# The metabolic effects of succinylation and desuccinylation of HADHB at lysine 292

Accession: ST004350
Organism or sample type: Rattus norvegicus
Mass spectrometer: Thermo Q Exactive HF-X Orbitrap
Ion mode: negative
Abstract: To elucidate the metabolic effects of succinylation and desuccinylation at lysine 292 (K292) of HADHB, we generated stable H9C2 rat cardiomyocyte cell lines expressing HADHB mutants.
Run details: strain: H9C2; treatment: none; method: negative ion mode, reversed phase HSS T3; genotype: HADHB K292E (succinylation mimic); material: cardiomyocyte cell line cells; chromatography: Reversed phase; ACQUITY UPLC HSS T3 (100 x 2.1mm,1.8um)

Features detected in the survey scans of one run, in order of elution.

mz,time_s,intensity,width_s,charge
347.272,420,1.8e6,4,-
323.168,420,1.7e6,7,-
175.061,420,1.6e6,6,-
348.898,420,1.5e6,13,-
674.508,420,1.4e6,7,-
383.290,420,1.3e6,3,-
179.034,420,1.2e6,15,-
355.284,420,1.1e6,14,-
465.137,420,9.7e5,3,-
411.149,420,9.2e5,8,-
762.515,420,9.2e5,19,-
377.174,420,9.0e5,7,-
791.480,420,8.7e5,7,-
77.791,420,8.6e5,15,-
235.169,421,5.1e6,4,-
474.282,421,3.8e6,25,-
94.980,421,3.4e6,10,-
433.139,421,2.9e6,4,-
574.497,421,2.4e6,7,-
379.298,421,2.0e6,3,-
350.896,421,1.9e6,24,-
465.299,421,1.9e6,12,-
528.270,421,1.7e6,10,-
314.938,421,1.5e6,25,-
474.360,421,1.5e6,9,-
109.982,421,1.4e6,8,-
843.513,421,1.2e6,5,-
357.077,421,1.1e6,10,-
352.893,421,1.0e6,20,-
552.272,421,1.0e6,10,-
421.270,421,9.7e5,9,-
79.954,421,7.2e5,10,-
251.111,421,6.3e5,6,-
140.993,421,6.1e5,12,-
133.051,422,5.4e6,4,-
118.040,422,4.9e6,4,-
243.195,422,4.7e6,4,1
171.066,422,4.6e6,3,-
132.899,422,4.6e6,11,-
186.077,422,4.5e6,4,-
120.055,422,4.3e6,7,-
147.067,422,4.3e6,4,-
107.984,422,4.2e6,8,-
92.024,422,4.1e6,5,-
132.056,422,3.8e6,4,-
109.040,422,3.7e6,5,-
172.062,422,3.4e6,4,-
156.943,422,3.4e6,16,-
137.891,422,3.2e6,10,-
136.050,422,2.3e6,7,-
90.009,422,2.2e6,6,-
91.029,422,2.1e6,8,-
124.050,422,1.9e6,4,-
348.220,422,1.8e6,8,-
160.936,422,1.7e6,16,-
184.062,422,1.5e6,5,-
482.306,422,1.5e6,15,-
259.128,422,1.3e6,4,-
143.034,422,1.3e6,9,-
183.012,422,1.0e6,10,-
357.301,422,9.4e5,4,-
179.055,422,7.8e5,4,-
85.003,422,4.8e5,9,-
225.062,423,3.2e6,4,-
103.002,423,2.4e6,13,-
135.970,423,2.2e6,21,-
425.070,423,2.1e6,3,-
437.263,423,1.5e6,7,-
139.943,423,9.9e5,13,-
423.195,423,8.8e5,10,-
100.003,423,8.0e5,11,-
433.072,423,6.5e5,9,-
423.073,423,2.6e6,3,-
285.116,423,1.8e6,16,-
205.159,423,1.8e6,4,-
363.221,423,1.5e6,15,-
194.988,423,9.5e5,32,-
411.038,423,8.3e5,11,-
413.035,423,7.8e5,12,-
122.975,423,6.8e5,15,-
258.134,423,5.9e5,3,-
113.023,423,4.7e5,9,-
372.303,424,4.2e6,5,1
313.164,424,3.1e6,15,-
344.978,424,2.9e6,52,-
115.003,424,1.7e6,26,-
386.236,424,7.8e5,13,-
305.177,424,6.9e5,15,-
99.008,424,6.4e5,11,-
213.186,425,5.0e6,15,-
409.310,425,2.5e6,6,1
507.273,425,1.5e6,14,-
509.019,425,1.2e6,12,-
144.991,425,9.0e5,29,-
294.981,425,6.5e5,10,-
300.026,425,6.3e5,7,-
183.004,426,1.7e6,51,-
554.284,426,8.6e5,10,-
505.048,426,8.5e5,9,-
243.009,426,7.2e5,7,-
230.985,426,5.5e5,19,-
140.982,426,5.0e5,9,-
337.143,426,4.0e6,3,-
263.165,426,3.6e6,5,-
339.139,426,1.4e6,3,-
559.036,426,8.8e5,11,-
384.275,426,8.7e5,3,-
282.994,426,7.9e5,6,-
130.992,426,7.0e5,6,-
446.997,426,5.3e5,9,-
818.507,426,4.9e5,16,-
301.165,427,5.5e6,4,1
244.984,427,3.7e6,71,-
361.187,427,3.5e6,4,1
307.121,427,7.5e5,7,-
560.037,427,5.7e5,10,-
445.001,427,5.0e5,4,-
154.965,427,4.6e5,11,-
327.254,428,5.9e6,4,1
145.050,428,4.9e6,8,-
87.008,428,3.1e6,7,-
92.024,428,1.9e6,9,-
443.294,428,1.3e6,15,-
413.139,428,1.1e6,6,-
353.162,428,9.9e5,4,-
431.030,428,7.7e5,10,-
127.017,428,7.3e5,17,-
357.222,428,6.5e5,4,-
139.002,428,4.9e5,6,-
173.045,428,4.9e5,6,-
431.151,429,5.9e6,14,1
406.949,429,6.6e5,5,-
433.011,429,5.9e5,3,-
235.133,429,5.8e5,5,-
379.075,429,5.0e5,7,-
235.169,429,4.8e5,5,-
573.088,429,2.3e6,5,1
335.237,429,2.0e6,5,-
130.040,429,1.7e6,8,-
411.230,429,1.2e6,3,-
345.243,429,1.1e6,3,-
384.901,429,9.6e5,7,-
337.234,429,7.1e5,6,-
93.008,429,6.9e5,7,-
483.274,430,5.4e6,20,1
440.340,430,4.6e6,4,-
415.292,430,3.2e6,4,-
416.299,430,2.1e6,3,-
425.320,430,1.6e6,3,-
426.323,430,9.8e5,3,-
378.308,430,8.8e5,5,-
418.297,430,7.3e5,5,-
725.525,430,4.8e5,8,-
437.210,430,4.5e5,5,-
225.185,431,2.3e6,8,1
760.642,431,2.1e6,3,1
759.641,431,1.6e6,3,-
321.173,431,8.0e5,17,-
241.180,431,5.8e5,12,-
299.202,432,4.4e6,4,-
333.221,432,2.2e6,9,-
281.122,432,1.1e6,3,-
295.173,432,8.9e5,14,-
743.485,432,7.0e5,9,-
421.308,432,5.6e5,4,-
346.213,432,5.0e5,17,-
418.863,432,4.9e5,12,-
398.200,432,4.8e5,12,-
342.267,432,7.3e5,5,-
355.196,432,5.7e5,20,-
335.215,432,5.5e5,8,-
495.273,432,4.8e5,6,-
450.298,433,8.5e5,11,-
337.132,433,6.0e5,3,-
698.516,433,5.1e5,10,-
543.294,434,3.8e6,5,1
774.540,435,2.1e6,14,-
579.256,435,1.7e6,3,-
214.190,435,1.2e6,6,-
298.282,435,5.2e5,6,-
364.160,435,4.9e5,12,-
700.535,435,1.1e6,10,-
396.920,435,8.9e5,11,-
581.251,435,6.5e5,3,-
271.228,436,6.2e6,4,1
421.225,436,2.4e6,11,1
345.208,436,1.8e6,17,-
271.209,436,1.7e6,10,-
525.052,436,1.5e6,16,-
437.242,436,1.4e6,4,-
483.040,436,1.1e6,4,1
419.170,436,1.0e6,3,-
398.917,436,9.4e5,12,-
313.274,436,9.0e5,6,-
267.195,436,8.9e5,5,-
369.302,436,5.7e5,4,-
397.225,437,3.8e6,13,1
465.304,437,3.1e6,23,-
417.171,437,2.2e6,3,-
381.195,437,1.9e6,3,1
356.282,437,1.7e6,4,-
200.173,437,1.4e6,5,-
375.034,437,9.4e5,20,-
461.289,437,7.0e5,4,-
363.184,437,6.4e5,4,-
400.913,437,5.4e5,9,-
400.251,438,9.1e5,4,-
615.098,438,8.4e5,17,1
323.295,438,7.9e5,4,-
432.877,438,7.7e5,8,-
420.965,438,7.5e5,8,-
434.875,438,5.8e5,12,-
418.968,438,4.8e5,11,-
371.238,438,9.8e5,5,-
412.932,438,6.0e5,9,-
344.226,438,5.2e5,5,-
313.237,439,2.7e6,5,-
277.182,439,1.4e6,6,1
410.935,439,8.7e5,8,-
422.960,439,6.2e5,12,-
434.980,439,5.7e5,7,-
616.105,439,5.4e5,14,-
411.150,439,4.9e5,7,-
225.007,440,4.8e6,8,-
369.142,440,2.3e6,4,1
327.180,440,2.1e6,19,1
339.288,440,1.9e6,4,-
147.084,440,1.5e6,3,-
441.252,440,1.5e6,12,1
507.083,440,1.0e6,5,1
226.007,440,7.8e5,8,-
278.168,440,7.7e5,6,-
430.881,440,6.0e5,12,-
187.096,440,5.6e5,6,-
277.216,441,5.7e6,4,1
311.294,441,4.8e6,5,1
314.215,441,4.7e6,11,1
362.235,441,4.1e6,17,-
312.254,441,2.2e6,5,1
251.201,441,2.2e6,5,-
776.564,441,9.8e5,11,-
409.310,441,8.9e5,4,-
507.027,441,7.4e5,5,-
297.225,441,5.9e5,11,-
335.190,441,1.8e6,13,1
489.276,441,1.2e6,15,1
466.307,441,1.1e6,23,-
536.505,441,8.9e5,6,-
433.215,441,6.5e5,15,-
337.149,441,6.1e5,12,-
249.132,441,5.6e5,3,-
382.296,441,4.8e5,4,-
241.055,442,4.7e6,3,-
149.009,442,1.8e6,5,-
596.523,442,1.5e6,7,1
171.102,442,1.5e6,4,-
225.062,442,1.4e6,4,-
499.089,442,1.2e6,3,-
669.172,442,8.7e5,5,1
498.090,442,8.2e5,3,-
167.037,442,6.9e5,3,-
166.040,442,6.8e5,4,-
157.122,442,6.3e5,5,-
701.529,442,6.0e5,8,-
393.336,442,5.7e5,6,-
285.243,443,2.7e6,4,1
358.295,443,1.8e6,3,-
353.173,443,1.5e6,10,-
237.131,443,1.4e6,2,-
443.245,443,6.9e5,8,-
415.034,443,5.0e5,12,-
334.250,444,2.0e6,5,1
439.260,444,9.9e5,5,-
371.064,444,8.1e5,16,-
363.241,444,7.8e5,17,-
378.178,444,7.1e5,12,-
96.959,444,6.8e5,15,-
361.205,444,6.3e5,14,-
599.498,444,5.6e5,8,-
572.479,445,4.6e6,8,1
505.311,445,1.9e6,4,-
335.170,445,1.6e6,5,-
376.251,445,1.5e6,8,-
653.301,445,1.4e6,8,1
412.261,445,1.2e6,3,-
307.194,445,1.2e6,14,-
372.256,445,9.4e5,3,-
480.310,445,9.3e5,9,-
338.271,445,7.9e5,5,-
526.051,445,7.0e5,11,-
446.893,445,6.0e5,12,-
386.235,445,5.9e5,5,-
225.221,445,5.6e5,5,-
432.277,445,5.4e5,5,-
390.990,445,4.9e5,7,-
460.910,445,4.8e5,11,-
388.252,445,4.4e6,7,1
378.213,445,3.4e6,12,1
459.433,445,1.7e6,4,-
349.205,445,1.6e6,15,-
289.236,445,1.5e6,4,-
457.421,445,1.2e6,4,-
585.016,445,1.0e6,18,-
448.274,445,8.6e5,7,-
797.537,445,7.9e5,6,-
424.953,445,7.6e5,10,-
372.303,445,5.4e5,3,-
458.914,445,5.0e5,9,-
442.959,446,3.4e6,13,1
321.208,446,1.8e6,14,-
281.211,446,1.7e6,4,-
361.242,446,1.5e6,20,-
367.230,446,1.0e6,8,-
467.981,446,1.0e6,12,-
255.197,446,8.2e5,11,-
426.948,446,6.6e5,12,-
463.986,446,6.6e5,6,-
326.270,446,5.9e5,3,-
351.165,447,3.9e6,8,1
436.972,447,3.1e6,14,1
633.208,447,1.5e6,5,-
635.206,447,1.2e6,5,1
597.251,447,8.9e5,11,-
631.200,447,8.9e5,5,-
601.243,447,7.2e5,7,-
432.027,447,6.8e5,5,-
348.227,447,5.3e5,20,-
412.306,447,5.1e5,4,-
488.159,447,4.9e5,20,-
463.011,448,5.5e6,11,1
647.107,448,1.3e6,6,1
465.982,448,1.3e6,11,-
599.246,448,9.9e5,11,-
280.813,448,7.4e5,5,-
377.181,448,6.8e5,8,-
448.995,448,6.7e5,13,-
743.202,448,5.8e5,7,-
278.816,448,5.7e5,5,-
282.810,448,5.3e5,5,-
469.002,448,5.2e5,10,-
461.013,448,3.0e6,11,1
381.232,448,2.3e6,10,1
467.006,448,2.0e6,11,-
472.928,448,1.6e6,14,-
309.243,448,1.5e6,5,-
360.267,448,1.2e6,4,-
384.312,448,1.1e6,4,-
409.172,448,9.9e5,4,-
498.969,448,9.3e5,10,-
314.078,448,7.5e5,6,-
265.253,448,6.6e5,4,-
601.250,448,6.1e5,8,-
279.091,448,6.1e5,3,-
494.974,448,4.9e5,8,-
478.918,448,4.6e5,20,-
131.035,449,3.6e6,3,-
327.253,449,1.7e6,10,1
385.252,449,1.1e6,7,1
341.306,449,6.0e5,8,-
500.967,449,5.8e5,8,-
313.078,450,3.0e6,7,-
271.209,450,1.2e6,8,-
487.157,450,1.0e6,15,-
496.971,450,8.2e5,12,-
381.195,450,6.7e5,5,-
434.020,450,6.1e5,13,-
709.231,450,5.9e5,3,-
93.000,450,4.6e5,8,-
427.052,451,4.3e6,10,1
358.243,451,3.2e6,4,1
297.047,451,2.9e6,7,-
476.922,451,1.3e6,14,-
91.021,451,1.0e6,7,-
296.205,451,8.2e5,3,-
250.144,451,8.0e5,10,-
349.241,451,6.4e5,11,-
506.171,451,6.1e5,18,-
364.220,451,5.8e5,10,-
431.098,451,5.6e5,20,-
790.548,451,4.7e5,11,-
407.030,451,4.5e5,7,-
405.008,451,5.8e6,13,1
403.011,451,2.9e6,13,1
409.001,451,2.3e6,9,1
347.225,451,2.0e6,21,-
474.927,451,1.9e6,14,-
394.191,451,1.3e6,10,-
433.046,451,1.2e6,10,-
470.930,451,7.0e5,10,-
285.189,451,6.0e5,12,-
365.181,451,5.8e5,11,-
337.198,452,2.7e6,28,1
355.284,452,1.4e6,4,-
135.030,452,7.6e5,5,-
439.002,452,5.0e5,7,-
131.035,453,4.8e6,3,-
157.051,453,2.5e6,5,-
92.024,453,2.1e6,5,-
186.077,453,2.0e6,4,-
120.055,453,1.9e6,4,-
